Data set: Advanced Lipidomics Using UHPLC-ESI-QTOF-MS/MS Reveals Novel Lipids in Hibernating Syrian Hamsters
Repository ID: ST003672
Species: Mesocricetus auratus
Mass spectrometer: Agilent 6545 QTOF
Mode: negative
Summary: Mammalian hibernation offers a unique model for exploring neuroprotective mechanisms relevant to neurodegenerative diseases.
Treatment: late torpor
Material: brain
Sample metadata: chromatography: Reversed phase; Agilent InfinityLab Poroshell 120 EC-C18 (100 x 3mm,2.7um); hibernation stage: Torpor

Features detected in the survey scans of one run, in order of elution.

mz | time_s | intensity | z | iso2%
678.638 | 741 | 1.1e3 | - | -
984.731 | 741 | 9.7e2 | - | -
288.994 | 741 | 9.5e2 | - | -
948.626 | 741 | 3.3e3 | 1 | -
1008.797 | 741 | 3.2e3 | 1 | -
914.728 | 741 | 3.2e3 | 1 | -
845.671 | 741 | 1.8e3 | 1 | -
621.581 | 741 | 1.3e3 | - | -
1112.631 | 741 | 1.2e3 | 1 | -
814.632 | 741 | 1.2e3 | 1 | -
690.639 | 741 | 1.1e3 | - | -
810.637 | 742 | 7.0e3 | 1 | 16
866.624 | 742 | 6.5e3 | 1 | 20
890.686 | 742 | 4.3e3 | 1 | 53
758.606 | 742 | 3.6e3 | 1 | -
917.704 | 742 | 2.3e3 | 1 | -
892.639 | 742 | 1.8e3 | - | -
957.724 | 742 | 1.6e3 | 1 | -
1039.792 | 742 | 1.4e3 | 1 | -
1038.787 | 742 | 1.3e3 | - | -
809.580 | 742 | 1.3e3 | - | -
996.733 | 742 | 1.2e3 | - | -
875.720 | 742 | 3.8e3 | 1 | 22
1030.627 | 742 | 1.4e3 | 1 | -
840.609 | 742 | 1.1e3 | - | -
639.557 | 743 | 3.0e3 | 1 | -
1016.802 | 743 | 2.7e3 | 1 | -
641.528 | 743 | 3.2e3 | 1 | 44
544.509 | 743 | 1.5e3 | - | -
313.236 | 743 | 9.7e2 | - | -
667.543 | 744 | 2.6e3 | 1 | 41
626.587 | 744 | 5.5e3 | 1 | -
886.733 | 744 | 1.9e3 | 1 | -
309.279 | 744 | 1.8e3 | - | -
862.688 | 744 | 1.0e3 | - | -
652.606 | 745 | 1.6e3 | - | -
866.588 | 745 | 1.3e3 | - | -
685.554 | 745 | 7.7e3 | 1 | 45
659.537 | 745 | 4.8e3 | 1 | 34
988.773 | 745 | 3.4e3 | 1 | -
1014.787 | 745 | 1.8e3 | 1 | -
796.702 | 745 | 1.1e3 | - | -
772.654 | 745 | 1.0e3 | - | -
898.733 | 746 | 2.1e3 | 1 | -
718.589 | 746 | 4.7e3 | 1 | -
1138.802 | 746 | 2.4e3 | 1 | 30
723.669 | 746 | 1.2e3 | - | -
317.020 | 746 | 1.0e3 | - | -
1220.804 | 746 | 1.0e3 | 1 | -
699.626 | 747 | 1.7e3 | - | -
938.757 | 747 | 4.4e3 | 1 | 26
737.637 | 747 | 2.8e3 | - | -
766.691 | 747 | 1.5e3 | 1 | -
788.638 | 747 | 9.9e2 | - | -
966.788 | 748 | 7.4e3 | 1 | 20
964.773 | 748 | 4.2e3 | 1 | -
692.655 | 748 | 4.1e3 | 1 | -
789.627 | 748 | 1.2e3 | 1 | -
1019.822 | 748 | 9.8e2 | - | -
990.788 | 748 | 3.6e3 | 1 | -
746.641 | 748 | 2.2e3 | 1 | 40
773.660 | 748 | 1.7e3 | 1 | -
702.615 | 748 | 1.5e3 | 1 | 63
1080.820 | 748 | 1.2e3 | 1 | -
1054.805 | 748 | 9.9e2 | 1 | -
762.622 | 749 | 7.5e3 | 1 | 16
740.676 | 749 | 5.5e3 | 1 | 17
856.724 | 749 | 4.7e3 | 1 | 21
885.702 | 749 | 4.7e3 | 1 | 20
648.629 | 749 | 3.5e3 | 1 | -
743.650 | 749 | 2.0e3 | 1 | -
738.656 | 749 | 1.7e3 | 1 | -
892.700 | 749 | 1.7e3 | 1 | 48
861.659 | 749 | 1.3e3 | - | -
716.628 | 749 | 1.2e3 | - | -
770.684 | 749 | 1.1e3 | - | -
470.301 | 749 | 1.1e3 | - | -
678.639 | 749 | 1.1e3 | - | -
741.635 | 749 | 9.6e2 | - | -
862.663 | 749 | 2.1e3 | 1 | -
798.637 | 749 | 2.0e3 | 1 | -
808.610 | 749 | 1.5e3 | 1 | -
824.659 | 749 | 1.4e3 | 1 | -
910.651 | 749 | 1.2e3 | - | -
859.687 | 750 | 6.4e3 | 1 | 20
835.642 | 750 | 1.8e3 | 1 | 44
455.277 | 750 | 3.3e3 | - | -
828.649 | 750 | 1.7e3 | 1 | -
829.583 | 751 | 4.3e3 | - | -
1114.802 | 751 | 1.8e3 | 1 | -
635.597 | 751 | 1.1e3 | 1 | -
217.002 | 751 | 3.4e3 | - | -
456.280 | 752 | 1.5e3 | - | -
679.586 | 752 | 1.1e3 | - | -
1064.786 | 752 | 1.7e3 | 1 | -
1008.799 | 753 | 4.1e3 | 1 | 30
1040.804 | 753 | 4.1e3 | 1 | 27
482.298 | 753 | 1.7e3 | - | -
901.698 | 753 | 1.1e3 | 1 | -
101.001 | 754 | 1.2e3 | - | -
723.613 | 755 | 4.6e3 | 1 | 16
697.599 | 755 | 1.3e3 | - | -
749.630 | 755 | 1.4e3 | 1 | -
483.307 | 756 | 1.0e3 | - | -
780.707 | 756 | 2.8e3 | 1 | 21
930.715 | 756 | 1.9e3 | 1 | -
686.620 | 756 | 1.3e3 | 1 | -
756.661 | 756 | 1.1e3 | - | -
470.300 | 756 | 1.1e3 | - | -
783.682 | 756 | 1.1e3 | - | -
779.591 | 757 | 6.1e3 | - | -
713.641 | 757 | 3.1e3 | 1 | -
521.273 | 757 | 1.7e3 | - | -
1006.827 | 757 | 1.2e3 | 1 | -
760.656 | 757 | 1.2e3 | - | -
680.654 | 757 | 3.1e3 | 1 | -
470.277 | 757 | 3.0e3 | 1 | -
757.666 | 757 | 2.7e3 | 1 | -
807.670 | 757 | 2.5e3 | 1 | 42
787.675 | 757 | 1.1e3 | - | -
754.692 | 758 | 7.9e3 | 1 | 15
812.652 | 758 | 2.3e3 | 1 | -
730.645 | 758 | 1.8e3 | 1 | 46
725.640 | 758 | 1.4e3 | - | -
443.258 | 758 | 1.4e3 | - | -
253.081 | 758 | 1.3e3 | - | -
692.655 | 758 | 1.2e3 | - | -
299.257 | 758 | 1.2e3 | - | -
722.665 | 758 | 4.5e3 | 1 | -
1016.803 | 759 | 3.1e3 | 1 | -
447.269 | 759 | 1.9e3 | - | -
113.022 | 759 | 1.6e3 | - | -
457.275 | 759 | 1.6e3 | - | -
1020.834 | 760 | 3.9e3 | 1 | 27
994.818 | 761 | 6.4e3 | 1 | 21
669.558 | 761 | 2.8e3 | 1 | 49
695.574 | 761 | 1.1e3 | 1 | -
1060.830 | 761 | 1.0e3 | 1 | -
309.279 | 761 | 9.6e2 | - | -
719.617 | 761 | 8.0e3 | 1 | 14
992.804 | 761 | 6.4e3 | 1 | -
1018.818 | 761 | 2.3e3 | 1 | -
1048.791 | 761 | 1.6e3 | 1 | -
325.149 | 761 | 1.3e3 | - | -
1074.807 | 762 | 9.6e2 | 1 | -
821.686 | 763 | 1.6e3 | - | -
763.645 | 763 | 3.8e3 | 1 | 19
879.707 | 763 | 1.0e3 | 1 | -
711.614 | 764 | 6.9e3 | 1 | 18
713.585 | 764 | 2.6e3 | 1 | 46
605.021 | 764 | 1.1e3 | - | -
687.569 | 764 | 1.3e3 | 1 | 61
493.338 | 765 | 1.6e3 | - | -
1427.993 | 765 | 1.6e3 | 1 | 45
720.687 | 766 | 1.4e3 | - | -
1449.976 | 766 | 1.1e3 | 1 | 59
724.681 | 766 | 4.1e3 | 1 | 15
798.716 | 766 | 1.2e3 | 1 | -
470.301 | 766 | 1.1e3 | - | -
794.722 | 766 | 1.0e3 | 1 | -
774.672 | 767 | 1.8e3 | - | -
771.683 | 767 | 1.7e3 | 1 | -
801.693 | 767 | 1.5e3 | 1 | -
744.661 | 767 | 1.0e3 | - | -
101.001 | 767 | 9.7e2 | - | -
768.707 | 767 | 4.9e3 | 1 | 15
1010.815 | 767 | 4.0e3 | 1 | 26
822.688 | 767 | 1.2e3 | 1 | -
694.670 | 768 | 4.6e3 | 1 | -
890.701 | 768 | 3.3e3 | 1 | 22
736.682 | 768 | 2.7e3 | 1 | -
101.060 | 768 | 9.6e2 | - | -
983.017 | 769 | 3.1e3 | - | -
753.566 | 769 | 1.9e3 | - | -
1044.834 | 770 | 1.5e3 | 1 | -
313.165 | 770 | 1.0e3 | - | -
450.330 | 770 | 2.2e3 | - | -
707.619 | 771 | 1.1e3 | - | -
1008.842 | 772 | 1.3e3 | - | -
1060.875 | 772 | 1.5e3 | 1 | -
1034.859 | 773 | 2.4e3 | 1 | -
611.275 | 773 | 1.1e3 | - | -
725.629 | 774 | 1.2e3 | - | -
808.738 | 775 | 2.0e3 | 1 | -
751.644 | 775 | 1.9e3 | 1 | -
1048.866 | 775 | 1.4e3 | 1 | -
451.329 | 775 | 1.0e3 | - | -
1020.835 | 776 | 3.1e3 | 1 | -
835.702 | 776 | 1.3e3 | - | -
483.303 | 776 | 1.1e3 | - | -
741.672 | 776 | 1.4e3 | 1 | -
836.701 | 776 | 1.3e3 | 1 | -
994.820 | 777 | 7.6e3 | 1 | 27
785.698 | 777 | 2.6e3 | 1 | -
758.678 | 777 | 2.0e3 | 1 | 46
1076.823 | 777 | 1.4e3 | 1 | -
708.686 | 778 | 1.1e3 | 1 | -
750.697 | 778 | 1.3e3 | 1 | -
876.812 | 779 | 1.4e3 | 1 | -
834.754 | 779 | 1.3e3 | 1 | -
1478.007 | 779 | 1.1e3 | 1 | -
1456.024 | 779 | 1.8e3 | 1 | 38
747.650 | 780 | 1.6e3 | 1 | -
860.770 | 780 | 1.8e3 | 1 | -
721.634 | 781 | 3.4e3 | 1 | 21
719.589 | 784 | 2.3e3 | - | -
739.645 | 784 | 2.0e3 | 1 | -
765.660 | 785 | 3.5e3 | 1 | 19
433.317 | 785 | 1.2e3 | - | -
366.269 | 785 | 1.2e3 | - | -
521.529 | 786 | 4.6e3 | 1 | -
752.712 | 787 | 4.0e3 | 1 | -
755.688 | 787 | 1.0e3 | - | -
773.001 | 787 | 1.0e3 | - | -
796.739 | 788 | 4.2e3 | 1 | 18
722.701 | 788 | 1.3e3 | 1 | -
799.714 | 788 | 1.1e3 | 1 | -
764.712 | 789 | 1.9e3 | 1 | -
1088.906 | 789 | 3.3e3 | 1 | 32
1036.875 | 791 | 1.9e3 | 1 | -
232.169 | 791 | 1.3e3 | - | -
1079.977 | 791 | 1.0e3 | - | -
1024.041 | 792 | 2.5e3 | - | -
1062.891 | 793 | 3.9e3 | 1 | -
1098.868 | 793 | 1.1e3 | - | -
877.797 | 793 | 1.7e3 | 1 | -
1022.851 | 794 | 2.3e3 | 1 | 27
861.675 | 795 | 2.7e3 | 1 | -
720.588 | 795 | 1.0e3 | - | -
750.733 | 798 | 9.7e2 | - | -
766.728 | 798 | 6.6e3 | 1 | 17
810.754 | 799 | 6.0e3 | 1 | 16
769.703 | 799 | 1.3e3 | 1 | -
786.709 | 799 | 1.0e3 | 1 | -
862.786 | 799 | 6.4e3 | 1 | 25
1013.802 | 799 | 1.7e3 | 1 | -
865.760 | 799 | 1.3e3 | 1 | -
778.728 | 799 | 9.7e2 | 1 | -
535.545 | 800 | 3.3e3 | 1 | -
359.030 | 800 | 2.7e3 | - | -
1038.891 | 800 | 2.2e3 | 1 | -
813.729 | 800 | 1.5e3 | 1 | -
353.202 | 800 | 1.2e3 | - | -
1106.918 | 800 | 1.2e3 | 1 | -
888.801 | 801 | 3.5e3 | 1 | 25
1064.907 | 801 | 2.5e3 | 1 | -
904.844 | 801 | 1.8e3 | 1 | 31
240.968 | 803 | 1.5e3 | - | -
345.014 | 806 | 2.8e3 | - | -
605.022 | 806 | 1.3e3 | - | -
892.832 | 807 | 1.3e3 | 1 | -
1038.891 | 809 | 1.8e3 | - | -
441.032 | 810 | 3.8e3 | - | -
752.570 | 810 | 1.6e3 | - | -
780.743 | 810 | 2.8e3 | 1 | -
824.770 | 810 | 2.1e3 | - | -
1023.976 | 810 | 1.4e3 | - | -
751.567 | 812 | 3.1e3 | - | -
792.744 | 812 | 1.6e3 | 1 | -
482.298 | 812 | 1.5e3 | - | -
825.773 | 812 | 1.2e3 | - | -
1090.923 | 813 | 1.5e3 | 1 | 40
888.801 | 813 | 1.2e3 | 1 | -
523.032 | 814 | 2.1e3 | - | -
549.560 | 814 | 2.0e3 | - | -
470.301 | 816 | 9.5e2 | - | -
905.828 | 818 | 2.4e3 | 1 | -
1015.817 | 819 | 2.9e3 | 1 | 26
687.022 | 819 | 1.1e3 | - | -
907.846 | 819 | 1.1e3 | - | -
482.298 | 820 | 1.2e3 | - | -
797.735 | 822 | 1.1e3 | - | -
890.817 | 823 | 7.9e3 | 1 | 22
893.793 | 823 | 1.5e3 | 1 | -
1066.923 | 823 | 1.1e3 | 1 | -
794.759 | 824 | 4.4e3 | 1 | 17
838.785 | 824 | 2.4e3 | 1 | -
1053.885 | 825 | 2.1e3 | 1 | 34
932.877 | 828 | 1.4e3 | 1 | 35
563.576 | 829 | 1.5e3 | 1 | -
583.244 | 830 | 9.9e2 | - | -
920.864 | 831 | 1.6e3 | 1 | 30
313.166 | 831 | 1.2e3 | - | -
482.319 | 831 | 1.7e3 | - | -
269.211 | 832 | 1.9e3 | - | -
419.238 | 832 | 1.9e3 | - | -
893.835 | 832 | 1.0e3 | - | -
936.859 | 833 | 1.1e3 | 1 | -
340.329 | 834 | 9.8e2 | - | -
503.205 | 834 | 9.7e2 | - | -
485.001 | 835 | 1.6e3 | - | -
842.961 | 835 | 9.7e2 | - | -
808.775 | 838 | 2.0e3 | 1 | -
124.007 | 838 | 2.2e3 | - | -
1579.975 | 838 | 1.7e3 | - | -
820.775 | 839 | 1.1e3 | 1 | -
1004.025 | 840 | 9.7e2 | - | -
118.969 | 842 | 1.9e3 | - | -
934.870 | 844 | 1.6e3 | - | -
297.152 | 845 | 4.9e3 | - | -
933.860 | 845 | 1.6e3 | - | -
729.026 | 845 | 1.5e3 | - | -
906.849 | 845 | 1.0e3 | - | -
446.963 | 846 | 1.2e3 | - | -
306.217 | 846 | 1.1e3 | - | -
121.028 | 848 | 2.0e3 | - | -
918.848 | 851 | 1.5e3 | 1 | -
388.028 | 852 | 2.4e3 | - | -
340.202 | 852 | 3.9e3 | - | -
822.790 | 852 | 2.4e3 | 1 | 20
813.007 | 853 | 1.5e3 | - | -
481.025 | 854 | 1.0e3 | - | -
513.990 | 856 | 1.3e3 | - | -
501.241 | 858 | 1.4e3 | - | -
920.864 | 861 | 1.5e3 | 1 | -
983.994 | 861 | 1.3e3 | - | -
948.895 | 861 | 1.1e3 | - | -
964.890 | 862 | 1.2e3 | - | -
482.297 | 862 | 9.7e2 | - | -
940.952 | 868 | 1.2e3 | - | -
101.060 | 868 | 9.9e2 | - | -
446.965 | 872 | 1.1e3 | - | -
565.024 | 875 | 2.8e3 | - | -
402.998 | 875 | 1.4e3 | - | -
312.298 | 875 | 1.1e3 | - | -
241.216 | 876 | 3.1e3 | - | -
403.263 | 878 | 1.9e3 | - | -
407.186 | 879 | 1.9e3 | - | -
934.879 | 879 | 1.4e3 | 1 | -
605.038 | 880 | 1.0e3 | - | -
239.066 | 882 | 3.0e3 | - | -
529.273 | 883 | 1.2e3 | - | -
482.297 | 892 | 9.8e2 | - | -
143.021 | 893 | 1.1e3 | - | -
253.216 | 894 | 1.3e3 | - | -
992.922 | 896 | 1.0e3 | 1 | -
948.895 | 897 | 1.2e3 | 1 | -
895.008 | 897 | 1.3e3 | - | -
227.200 | 899 | 2.7e3 | - | -
341.268 | 900 | 1.2e3 | - | -
1071.894 | 905 | 2.5e3 | 1 | 33
1134.891 | 905 | 1.5e3 | 1 | 36
519.347 | 906 | 1.2e3 | - | -
882.979 | 907 | 1.1e3 | - | -
183.101 | 910 | 2.0e3 | - | -
940.954 | 915 | 9.8e2 | - | -
482.315 | 916 | 1.2e3 | - | -
199.169 | 917 | 1.4e3 | - | -
213.185 | 917 | 1.3e3 | - | -
257.238 | 917 | 2.8e3 | - | -
279.231 | 919 | 1.8e3 | - | -
446.965 | 919 | 1.1e3 | - | -
306.025 | 919 | 1.9e3 | - | -
940.955 | 919 | 9.8e2 | - | -
116.972 | 920 | 4.4e3 | - | -
983.017 | 921 | 3.0e3 | - | -
277.027 | 922 | 1.9e3 | - | -
509.019 | 925 | 1.5e3 | - | -
689.015 | 926 | 1.3e3 | - | -
263.011 | 929 | 1.0e3 | - | -
421.202 | 931 | 1.4e3 | - | -
399.022 | 934 | 1.3e3 | - | -
242.175 | 934 | 1.2e3 | - | -
687.023 | 934 | 1.1e3 | - | -
896.984 | 935 | 1.3e3 | - | -
270.251 | 936 | 1.0e3 | - | -
976.927 | 938 | 9.8e2 | 1 | -
1020.955 | 938 | 9.7e2 | - | -
327.182 | 939 | 1.4e3 | - | -
236.077 | 941 | 5.2e3 | - | -
444.983 | 944 | 1.9e3 | - | -
446.966 | 944 | 1.1e3 | - | -
482.319 | 944 | 1.2e3 | - | -
605.022 | 946 | 1.4e3 | - | -
715.018 | 947 | 1.8e3 | - | -
940.953 | 948 | 1.1e3 | 1 | -
132.922 | 949 | 2.5e3 | - | -
647.027 | 949 | 2.9e3 | - | -
776.962 | 950 | 1.1e3 | - | -
868.001 | 952 | 1.1e3 | - | -
983.015 | 953 | 3.0e3 | - | -
882.979 | 956 | 1.0e3 | - | -
362.980 | 958 | 1.6e3 | - | -
326.186 | 959 | 4.1e3 | - | -
940.953 | 959 | 1.1e3 | - | -
271.227 | 964 | 1.4e3 | - | -
446.964 | 965 | 1.1e3 | - | -
146.965 | 966 | 2.3e3 | - | -
427.017 | 970 | 3.0e3 | - | -
142.019 | 972 | 4.2e3 | - | -
171.065 | 975 | 1.7e3 | - | -
605.019 | 977 | 1.2e3 | - | -
102.931 | 980 | 2.3e3 | - | -
313.166 | 981 | 1.2e3 | - | -
309.172 | 983 | 2.1e3 | - | -
690.997 | 983 | 1.9e3 | - | -
145.049 | 986 | 1.0e3 | - | -
771.016 | 986 | 1.8e3 | - | -
327.182 | 987 | 1.3e3 | - | -
101.933 | 988 | 7.1e3 | - | -
